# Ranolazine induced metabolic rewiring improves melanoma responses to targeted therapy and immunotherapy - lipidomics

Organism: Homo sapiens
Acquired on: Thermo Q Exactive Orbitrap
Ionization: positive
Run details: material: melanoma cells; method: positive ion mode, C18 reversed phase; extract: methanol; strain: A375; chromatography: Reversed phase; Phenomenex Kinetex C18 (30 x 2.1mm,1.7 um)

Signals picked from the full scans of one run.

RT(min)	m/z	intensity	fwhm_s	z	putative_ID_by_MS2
2.88	718.5380	9.6e6	6	1
2.88	836.6150	9.3e6	9	1
2.88	844.6531	6.7e6	11	1
2.88	732.5889	3.2e6	14	1
2.88	700.5284	8.6e5	11	1
2.88	903.7160	6.7e5	5	1
2.88	846.6218	6.2e5	7	-
2.88	894.6669	5.8e5	6	1
2.88	577.5176	4.3e5	7	1
2.88	807.6409	3.7e5	10	-
2.88	354.2849	3.7e5	21	-
2.88	917.7323	3.6e5	6	1
2.90	774.5996	3.4e7	6	1
2.90	720.5892	2.7e7	6	1	PC O-32:0, C40H82NO7P [M+H]+
2.90	744.5533	2.5e7	6	1
2.90	718.5741	1.5e7	6	1
2.90	768.5530	1.4e7	6	1
2.90	812.6145	1.2e7	9	1
2.90	792.5526	5.6e6	7	1
2.90	738.5426	2.1e6	10	1	PC O-34:5, C42H76NO7P [M+H]+
2.90	862.6314	1.7e6	9	1	PC 42:6, C50H88NO8P [M+H]+
2.90	832.6521	1.6e6	5	1
2.90	520.5087	1.5e6	9	1	Cer 34:1;O2, C34H67NO3 [M+H-H2O]+
2.90	538.5193	1.5e6	4	1	Cer 34:1;O2, C34H67NO3 [M+H]+
2.90	778.6424	1.0e6	4	1
2.90	762.5444	9.8e5	7	1
2.90	824.6140	9.8e5	6	1
2.90	603.5339	7.9e5	6	1
2.90	870.6679	7.7e5	11	1
2.90	809.6497	6.6e5	6	-
2.90	1478.1400	6.0e5	10	1
2.90	714.5431	5.1e5	6	1
2.90	627.5333	4.7e5	6	-
2.90	892.7164	3.7e5	11	1
2.90	1132.7702	3.4e5	9	-
2.90	688.5260	3.2e5	9	-
2.92	746.6047	6.2e7	6	1
2.92	744.5895	1.5e7	7	1
2.92	800.6152	9.2e6	6	1	C45H87NO8P+
2.92	794.5675	7.4e6	5	1
